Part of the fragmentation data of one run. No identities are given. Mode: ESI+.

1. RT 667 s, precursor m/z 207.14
m=115.864 i=37, m=147.117 i=55, m=149.949 i=39, m=151.024 i=150, m=154.930 i=37, m=162.795 i=40, m=178.964 i=62, m=191.001 i=999, m=191.890 i=36, m=192.807 i=41

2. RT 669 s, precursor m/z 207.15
m=71.904 i=125, m=72.995 i=64, m=88.950 i=122, m=95.075 i=34, m=101.016 i=22, m=104.937 i=46, m=119.073 i=22, m=128.902 i=67, m=131.020 i=36, m=131.957 i=25, m=133.029 i=404, m=136.954 i=50, m=139.077 i=22, m=145.013 i=155, m=147.048 i=159, m=148.951 i=40, m=150.933 i=579, m=160.914 i=159, m=163.101 i=63, m=165.005 i=353, m=171.041 i=31, m=174.872 i=104, m=176.953 i=28, m=178.945 i=90, m=188.903 i=659, m=189.901 i=38, m=190.851 i=999, m=191.789 i=76, m=192.900 i=68

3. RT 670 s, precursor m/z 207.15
m=80.908 i=47, m=84.975 i=61, m=105.070 i=52, m=133.013 i=53, m=147.116 i=49, m=151.023 i=171, m=180.980 i=56, m=189.022 i=48, m=191.001 i=999, m=196.976 i=58

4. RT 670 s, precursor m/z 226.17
m=90.927 i=26, m=92.104 i=35, m=97.859 i=21, m=104.997 i=358, m=106.007 i=27, m=108.090 i=27, m=113.905 i=64, m=137.875 i=31, m=142.001 i=153, m=147.943 i=172, m=155.110 i=54, m=156.848 i=36, m=163.045 i=37, m=166.062 i=97, m=169.860 i=967, m=179.999 i=132, m=181.121 i=166, m=182.115 i=27, m=183.968 i=999, m=190.151 i=69, m=191.043 i=65, m=193.041 i=27, m=194.140 i=138, m=195.183 i=45, m=198.112 i=101, m=207.989 i=861, m=209.006 i=477, m=209.931 i=813, m=210.940 i=111

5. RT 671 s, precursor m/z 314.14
m=137.867 i=145, m=148.958 i=24, m=165.917 i=515, m=267.932 i=150, m=278.945 i=42, m=282.063 i=61, m=286.025 i=49, m=295.991 i=999, m=296.799 i=52

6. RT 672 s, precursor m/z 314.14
m=51.990 i=122, m=70.926 i=125, m=110.111 i=121, m=115.930 i=115, m=149.023 i=411, m=161.798 i=122, m=166.122 i=999, m=207.129 i=128, m=210.244 i=117, m=233.767 i=119, m=273.847 i=133, m=302.668 i=126, m=314.139 i=693

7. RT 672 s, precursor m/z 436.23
m=234.951 i=118, m=306.053 i=188, m=309.355 i=55, m=311.021 i=38, m=352.193 i=46, m=362.036 i=198, m=373.101 i=66, m=390.136 i=54, m=390.852 i=31, m=400.066 i=33, m=401.000 i=86, m=404.039 i=58, m=408.142 i=348, m=418.026 i=999, m=418.884 i=216, m=427.076 i=833

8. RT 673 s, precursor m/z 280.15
m=151.915 i=38, m=180.078 i=31, m=200.981 i=26, m=201.820 i=33, m=204.909 i=34, m=212.059 i=79, m=219.762 i=111, m=221.000 i=59, m=224.141 i=27, m=234.128 i=80, m=237.079 i=33, m=238.073 i=37, m=243.959 i=22, m=245.068 i=108, m=248.074 i=999, m=251.977 i=132, m=262.067 i=364, m=263.047 i=236, m=264.854 i=45

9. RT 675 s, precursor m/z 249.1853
m=118.846 i=25, m=120.961 i=40, m=122.996 i=23, m=132.930 i=30, m=135.009 i=23, m=146.952 i=40, m=151.004 i=55, m=160.987 i=48, m=163.026 i=26, m=165.051 i=23, m=172.976 i=129, m=174.932 i=143, m=176.882 i=21, m=186.987 i=55, m=188.952 i=200, m=191.028 i=52, m=192.967 i=65, m=203.009 i=132, m=205.035 i=65, m=207.043 i=339, m=213.006 i=230, m=216.959 i=34, m=220.911 i=61, m=230.953 i=999

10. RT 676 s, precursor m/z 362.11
m=275.890 i=499, m=316.008 i=999, m=326.912 i=66, m=329.887 i=22, m=344.101 i=258, m=345.107 i=145

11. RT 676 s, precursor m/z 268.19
m=85.979 i=39, m=133.004 i=59, m=133.954 i=33, m=136.044 i=21, m=136.955 i=25, m=144.891 i=20, m=146.936 i=27, m=157.074 i=37, m=158.944 i=22, m=161.833 i=30, m=169.059 i=58, m=176.199 i=40, m=184.124 i=26, m=189.162 i=104, m=190.094 i=35, m=191.004 i=40, m=197.012 i=55, m=202.123 i=25, m=204.106 i=22, m=208.033 i=22, m=212.213 i=33, m=221.050 i=23, m=221.969 i=122, m=222.971 i=28, m=224.151 i=61, m=225.977 i=78, m=233.223 i=340, m=235.885 i=75, m=237.046 i=98, m=238.965 i=32, m=240.085 i=38, m=240.893 i=156, m=250.038 i=695, m=250.875 i=999

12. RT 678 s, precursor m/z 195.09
m=80.962 i=29, m=88.950 i=33, m=93.108 i=27, m=109.029 i=58, m=110.949 i=118, m=124.971 i=31, m=132.871 i=63, m=135.000 i=152, m=136.825 i=29, m=137.966 i=104, m=138.941 i=52, m=148.932 i=889, m=151.133 i=39, m=153.018 i=58, m=159.037 i=92, m=162.947 i=85, m=167.137 i=61, m=177.002 i=999

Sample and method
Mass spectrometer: LTQ Orbitrap XL
Study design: Non-target screening of polar organic contaminants in Swiss wastewater effluent using high resolution MS/MS.
Preparation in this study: LC-HRMS/MS on LTQ Orbitrap XL, positive electrospray ionization mode.
Run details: method: positive mode, LTQ Orbitrap XL; material: wastewater effluent
Data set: Characterising Swiss Wastewater with HR-MS/MS 2014
Tags: Wastewater effluent
